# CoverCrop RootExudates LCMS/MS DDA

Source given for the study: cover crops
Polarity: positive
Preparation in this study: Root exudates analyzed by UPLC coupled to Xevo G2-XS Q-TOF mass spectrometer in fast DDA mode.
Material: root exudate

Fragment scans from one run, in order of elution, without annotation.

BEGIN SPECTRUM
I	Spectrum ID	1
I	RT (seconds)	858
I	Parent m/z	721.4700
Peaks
721.479,1.00
204.030,0.05
688.772,0.04
673.445,0.03
680.511,0.03
245.077,0.03
492.364,0.02
550.590,0.02
667.846,0.02
686.470,0.02
403.305,0.02
636.375,0.02
636.523,0.02
192.069,0.02
307.109,0.02
480.996,0.02
614.748,0.02
293.228,0.02
319.237,0.02
175.145,0.02
398.274,0.02
415.344,0.02
448.458,0.02
553.050,0.02
END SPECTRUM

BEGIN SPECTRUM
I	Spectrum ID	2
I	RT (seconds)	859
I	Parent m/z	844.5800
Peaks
844.579,1.00
656.440,0.02
765.974,0.01
392.096,0.01
498.141,0.01
513.281,0.01
535.304,0.01
759.641,0.01
761.482,0.01
839.313,0.01
573.602,0.01
639.982,0.01
566.958,0.01
679.969,0.01
782.509,0.01
END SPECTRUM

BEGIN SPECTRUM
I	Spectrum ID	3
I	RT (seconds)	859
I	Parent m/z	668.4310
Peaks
233.176,1.00
514.355,0.86
529.754,0.77
157.119,0.65
115.112,0.63
115.074,0.56
117.101,0.56
426.334,0.56
586.960,0.56
605.451,0.54
125.056,0.46
255.233,0.44
452.764,0.42
541.271,0.42
640.441,0.42
448.292,0.40
633.519,0.40
656.178,0.40
176.133,0.38
397.268,0.38
495.475,0.38
563.377,0.38
183.134,0.37
290.209,0.37
311.105,0.37
614.671,0.37
END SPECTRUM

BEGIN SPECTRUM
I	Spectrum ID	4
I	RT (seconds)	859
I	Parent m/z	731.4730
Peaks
731.483,1.00
290.010,0.16
616.458,0.10
715.484,0.09
351.094,0.08
703.178,0.06
265.160,0.06
686.511,0.06
565.464,0.05
185.133,0.05
382.385,0.05
456.320,0.05
305.132,0.04
690.361,0.04
431.370,0.04
637.373,0.04
166.125,0.04
477.266,0.04
313.314,0.03
604.734,0.03
663.267,0.03
711.805,0.03
159.133,0.03
250.904,0.03
628.388,0.03
END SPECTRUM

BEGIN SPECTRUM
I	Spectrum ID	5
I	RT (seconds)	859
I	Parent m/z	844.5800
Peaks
844.580,1.00
312.275,0.02
837.512,0.02
233.184,0.01
672.216,0.01
815.522,0.01
698.834,0.01
662.055,0.01
802.559,0.01
700.469,0.01
421.277,0.01
634.508,0.01
833.224,0.01
411.239,0.01
642.806,0.01
697.423,0.01
780.250,0.01
END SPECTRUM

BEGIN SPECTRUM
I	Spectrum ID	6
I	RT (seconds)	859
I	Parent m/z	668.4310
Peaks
116.089,1.00
173.117,0.54
181.168,0.50
563.530,0.42
479.551,0.33
283.258,0.32
115.081,0.30
567.307,0.29
229.271,0.25
344.317,0.23
631.139,0.23
433.841,0.22
588.448,0.22
174.123,0.22
464.812,0.19
587.246,0.18
664.933,0.18
652.186,0.18
661.398,0.18
113.054,0.17
115.070,0.17
175.136,0.17
312.288,0.17
108.085,0.16
255.241,0.16
439.781,0.16
619.406,0.16
185.119,0.15
203.142,0.15
655.654,0.15
END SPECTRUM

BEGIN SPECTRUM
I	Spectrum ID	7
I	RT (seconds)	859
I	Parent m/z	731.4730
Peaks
731.484,1.00
564.902,0.05
569.564,0.04
601.379,0.04
444.319,0.04
687.270,0.03
608.116,0.03
649.443,0.03
699.698,0.02
213.085,0.02
464.268,0.02
487.659,0.02
671.364,0.02
310.274,0.02
313.269,0.02
401.348,0.02
598.940,0.02
157.123,0.02
590.399,0.02
616.445,0.02
708.380,0.02
393.790,0.02
615.381,0.02
232.164,0.02
547.330,0.02
593.385,0.02
690.889,0.02
END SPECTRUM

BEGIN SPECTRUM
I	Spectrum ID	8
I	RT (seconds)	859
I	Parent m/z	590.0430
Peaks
297.259,1.00
468.315,0.90
368.133,0.69
565.973,0.67
287.094,0.65
405.331,0.55
189.076,0.47
507.391,0.47
307.219,0.45
135.076,0.43
586.330,0.43
501.470,0.41
508.211,0.41
550.421,0.41
235.017,0.39
449.198,0.39
193.075,0.37
437.390,0.37
481.370,0.37
579.060,0.37
579.671,0.37
186.121,0.35
448.377,0.35
522.161,0.35
END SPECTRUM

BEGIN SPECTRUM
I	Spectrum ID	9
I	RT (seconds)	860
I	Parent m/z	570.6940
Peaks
89.064,1.00
484.270,0.55
155.145,0.38
133.089,0.34
235.143,0.31
317.142,0.31
515.365,0.30
530.506,0.30
560.363,0.30
301.209,0.28
525.772,0.28
279.094,0.27
221.131,0.26
370.294,0.26
456.534,0.26
127.117,0.24
438.977,0.24
END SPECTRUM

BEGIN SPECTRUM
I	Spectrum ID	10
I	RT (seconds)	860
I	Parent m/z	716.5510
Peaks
478.342,1.00
641.410,0.48
420.921,0.42
674.384,0.39
233.158,0.34
133.091,0.31
245.150,0.29
414.844,0.28
685.947,0.28
657.790,0.27
663.601,0.27
677.284,0.24
670.437,0.21
165.160,0.20
246.154,0.20
584.500,0.20
598.246,0.20
658.344,0.20
680.840,0.20
END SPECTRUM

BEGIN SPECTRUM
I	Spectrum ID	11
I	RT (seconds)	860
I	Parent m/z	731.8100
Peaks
731.818,1.00
313.209,0.04
686.544,0.04
219.082,0.03
583.997,0.03
117.097,0.03
706.207,0.03
275.196,0.03
116.087,0.03
197.229,0.03
284.194,0.03
575.872,0.02
293.198,0.02
322.178,0.02
335.987,0.02
718.693,0.02
175.130,0.02
468.281,0.02
554.533,0.02
692.411,0.02
59.049,0.02
643.494,0.02
670.638,0.02
697.487,0.02
END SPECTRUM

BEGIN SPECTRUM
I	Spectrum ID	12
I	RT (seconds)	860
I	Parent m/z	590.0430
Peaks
546.364,1.00
568.024,0.93
332.898,0.75
180.117,0.61
557.791,0.59
158.105,0.57
448.294,0.54
339.141,0.52
522.018,0.52
581.582,0.52
332.207,0.48
271.215,0.46
534.452,0.39
576.640,0.36
310.301,0.34
579.317,0.34
109.103,0.32
112.071,0.32
186.123,0.32
282.233,0.32
END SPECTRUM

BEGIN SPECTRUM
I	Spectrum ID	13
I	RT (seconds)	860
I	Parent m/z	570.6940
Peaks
133.085,1.00
163.158,0.47
371.233,0.32
488.682,0.31
530.460,0.27
293.195,0.21
169.020,0.19
350.015,0.18
371.158,0.17
457.319,0.17
508.360,0.17
514.377,0.17
283.177,0.16
177.111,0.15
297.185,0.15
327.191,0.15
341.118,0.15
372.236,0.15
435.440,0.15
511.834,0.15
516.293,0.15
534.508,0.15
560.775,0.15
END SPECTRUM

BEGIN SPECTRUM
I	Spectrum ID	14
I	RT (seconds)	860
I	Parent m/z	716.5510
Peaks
528.414,1.00
644.777,0.57
219.157,0.52
653.659,0.52
382.823,0.45
456.334,0.45
655.576,0.37
198.117,0.36
716.544,0.36
175.135,0.35
327.261,0.35
249.178,0.33
303.146,0.33
621.904,0.33
601.543,0.29
100.106,0.27
258.086,0.27
450.282,0.27
527.385,0.27
328.249,0.25
634.922,0.25
67.015,0.24
201.147,0.24
END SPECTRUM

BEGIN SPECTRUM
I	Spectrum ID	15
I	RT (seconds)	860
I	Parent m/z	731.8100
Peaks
731.815,1.00
291.223,0.04
329.096,0.04
101.098,0.04
527.336,0.03
150.918,0.03
194.128,0.03
713.762,0.03
215.169,0.02
711.442,0.02
81.073,0.02
117.083,0.02
711.491,0.02
714.533,0.02
532.197,0.02
671.389,0.02
115.075,0.02
175.133,0.02
575.363,0.02
604.962,0.02
681.060,0.02
682.735,0.02
372.247,0.02
557.399,0.02
620.076,0.02
717.700,0.02
END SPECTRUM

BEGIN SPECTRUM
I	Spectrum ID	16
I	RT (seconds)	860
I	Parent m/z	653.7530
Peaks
474.672,1.00
591.479,0.50
598.524,0.50
161.137,0.47
563.576,0.45
266.187,0.41
536.760,0.41
460.306,0.39
271.112,0.38
396.273,0.38
615.313,0.38
393.309,0.36
526.305,0.35
636.518,0.33
567.382,0.32
279.271,0.30
340.997,0.30
502.449,0.30
547.294,0.30
311.152,0.29
599.172,0.29
612.456,0.29
117.961,0.27
357.143,0.27
390.931,0.27
END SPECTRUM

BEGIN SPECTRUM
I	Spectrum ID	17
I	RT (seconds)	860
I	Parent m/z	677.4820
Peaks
677.479,1.00
586.420,0.09
553.942,0.07
436.358,0.07
183.132,0.06
509.456,0.06
179.031,0.06
449.285,0.05
637.417,0.05
476.056,0.05
582.012,0.05
493.765,0.04
591.888,0.04
432.767,0.04
407.254,0.04
532.826,0.04
401.309,0.04
330.105,0.03
531.467,0.03
73.067,0.03
169.049,0.03
531.431,0.03
636.415,0.03
END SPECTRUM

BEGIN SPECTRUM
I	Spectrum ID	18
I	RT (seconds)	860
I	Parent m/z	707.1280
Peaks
707.134,1.00
663.463,0.23
607.395,0.11
499.339,0.05
201.106,0.05
605.423,0.05
605.742,0.05
393.814,0.05
578.225,0.04
100.112,0.04
396.389,0.04
551.363,0.04
587.417,0.04
179.116,0.03
450.282,0.03
617.633,0.03
695.459,0.03
323.699,0.03
651.157,0.03
653.603,0.03
189.149,0.03
689.622,0.03
352.031,0.03
538.501,0.03
END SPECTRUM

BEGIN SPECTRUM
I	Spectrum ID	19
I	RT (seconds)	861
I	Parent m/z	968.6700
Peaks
968.658,1.00
312.279,0.11
261.196,0.02
57.071,0.02
302.207,0.02
638.423,0.02
702.780,0.02
553.289,0.02
646.276,0.02
805.576,0.02
538.708,0.02
705.020,0.02
920.110,0.02
734.648,0.01
886.922,0.01
905.797,0.01
939.923,0.01
END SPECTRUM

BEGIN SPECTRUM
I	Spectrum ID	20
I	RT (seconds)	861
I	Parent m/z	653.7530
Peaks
592.600,1.00
581.539,0.62
329.009,0.55
591.585,0.55
460.963,0.51
449.044,0.47
488.315,0.47
534.367,0.43
553.338,0.41
355.055,0.40
468.815,0.40
495.259,0.40
637.122,0.40
591.462,0.38
436.796,0.36
193.837,0.34
355.086,0.34
END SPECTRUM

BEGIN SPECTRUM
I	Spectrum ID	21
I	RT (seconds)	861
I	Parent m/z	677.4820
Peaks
363.132,1.00
532.447,0.83
169.044,0.76
294.996,0.52
270.060,0.50
175.138,0.48
363.271,0.44
512.992,0.44
383.279,0.43
467.311,0.43
151.110,0.41
186.129,0.41
309.283,0.39
372.161,0.39
523.476,0.39
289.205,0.37
491.317,0.37
614.141,0.37
327.116,0.35
535.976,0.35
636.310,0.35
435.272,0.33
END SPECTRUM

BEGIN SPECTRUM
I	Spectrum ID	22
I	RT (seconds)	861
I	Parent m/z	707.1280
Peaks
707.131,1.00
663.461,0.15
552.224,0.10
551.326,0.07
273.262,0.07
233.128,0.06
663.481,0.06
512.350,0.05
401.269,0.05
100.112,0.05
252.200,0.04
462.088,0.04
466.342,0.04
607.399,0.04
634.533,0.04
308.292,0.04
480.393,0.04
101.118,0.03
290.997,0.03
467.812,0.03
646.533,0.03
347.206,0.03
446.286,0.03
613.113,0.03
661.406,0.03
679.087,0.03
END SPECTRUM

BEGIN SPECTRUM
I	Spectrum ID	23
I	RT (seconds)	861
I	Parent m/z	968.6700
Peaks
968.658,1.00
283.312,0.04
731.823,0.03
895.628,0.03
673.778,0.03
959.764,0.03
951.100,0.03
173.113,0.03
369.366,0.03
562.173,0.03
623.480,0.03
759.560,0.02
860.465,0.02
788.702,0.02
963.305,0.02
417.208,0.02
682.443,0.02
836.355,0.02
886.930,0.02
END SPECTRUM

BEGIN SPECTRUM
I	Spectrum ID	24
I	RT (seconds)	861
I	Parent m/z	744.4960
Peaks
717.154,1.00
238.150,0.92
194.998,0.85
528.358,0.70
346.222,0.65
355.261,0.56
440.276,0.52
583.412,0.52
470.270,0.51
598.459,0.51
726.698,0.49
729.789,0.49
411.242,0.47
498.309,0.47
407.255,0.43
495.528,0.43
497.298,0.43
559.524,0.43
640.396,0.43
264.273,0.41
279.200,0.41
682.385,0.40
281.050,0.38
573.486,0.38
672.448,0.38
721.481,0.38
143.083,0.36
316.977,0.36
704.485,0.36
117.086,0.34
137.058,0.34
455.739,0.34
643.410,0.34
651.929,0.34
END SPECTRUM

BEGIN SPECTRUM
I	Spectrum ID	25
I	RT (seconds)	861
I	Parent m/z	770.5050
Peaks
770.516,1.00
728.167,0.11
221.094,0.09
283.260,0.07
731.817,0.07
495.337,0.04
431.316,0.04
425.857,0.04
654.086,0.04
607.519,0.04
725.462,0.04
505.825,0.04
688.131,0.04
679.455,0.03
679.530,0.03
658.647,0.03
451.329,0.03
590.048,0.03
641.771,0.03
707.589,0.03
496.326,0.03
709.547,0.03
189.013,0.02
654.479,0.02
END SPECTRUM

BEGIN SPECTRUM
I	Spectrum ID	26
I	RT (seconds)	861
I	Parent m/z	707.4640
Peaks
607.409,1.00
663.471,0.53
673.797,0.40
663.443,0.37
482.306,0.34
127.159,0.32
609.599,0.31
59.054,0.29
649.585,0.27
528.561,0.26
404.165,0.24
396.129,0.23
389.265,0.22
664.724,0.22
222.150,0.20
311.339,0.20
347.202,0.20
395.309,0.19
616.414,0.18
623.431,0.18
231.098,0.17
413.145,0.17
158.969,0.17
188.099,0.17
117.091,0.16
100.110,0.15
385.297,0.15
END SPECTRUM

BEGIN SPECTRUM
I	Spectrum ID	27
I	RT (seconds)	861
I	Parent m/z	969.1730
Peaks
969.165,1.00
732.124,0.03
673.463,0.03
355.407,0.02
127.086,0.02
733.554,0.02
537.239,0.02
604.050,0.01
375.317,0.01
966.673,0.01
659.515,0.01
623.961,0.01
835.342,0.01
END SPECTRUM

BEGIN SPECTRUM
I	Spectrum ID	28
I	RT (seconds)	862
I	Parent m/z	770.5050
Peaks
770.514,1.00
497.361,0.07
694.530,0.06
613.312,0.06
686.506,0.05
173.114,0.05
433.255,0.05
620.091,0.05
714.705,0.04
753.697,0.04
459.274,0.03
469.373,0.03
367.343,0.03
655.937,0.03
100.111,0.03
END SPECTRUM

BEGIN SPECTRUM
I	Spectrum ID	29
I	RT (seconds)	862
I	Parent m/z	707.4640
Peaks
663.447,1.00
576.776,0.66
325.312,0.65
565.405,0.64
607.394,0.58
612.403,0.57
307.278,0.55
100.110,0.52
134.085,0.40
694.648,0.35
564.450,0.32
412.300,0.31
467.796,0.31
521.753,0.29
291.110,0.26
318.243,0.26
595.479,0.26
233.174,0.25
661.440,0.25
146.959,0.23
249.896,0.23
441.300,0.23
490.189,0.23
559.155,0.23
603.023,0.23
670.456,0.23
672.499,0.23
END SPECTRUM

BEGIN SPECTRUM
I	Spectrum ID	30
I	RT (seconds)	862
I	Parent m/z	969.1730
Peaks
969.160,1.00
533.895,0.09
449.279,0.03
914.631,0.02
627.857,0.02
786.515,0.02
541.421,0.02
731.794,0.02
751.436,0.02
885.799,0.02
731.533,0.02
854.609,0.02
329.177,0.01
889.687,0.01
854.705,0.01
482.366,0.01
828.214,0.01
888.650,0.01
927.889,0.01
END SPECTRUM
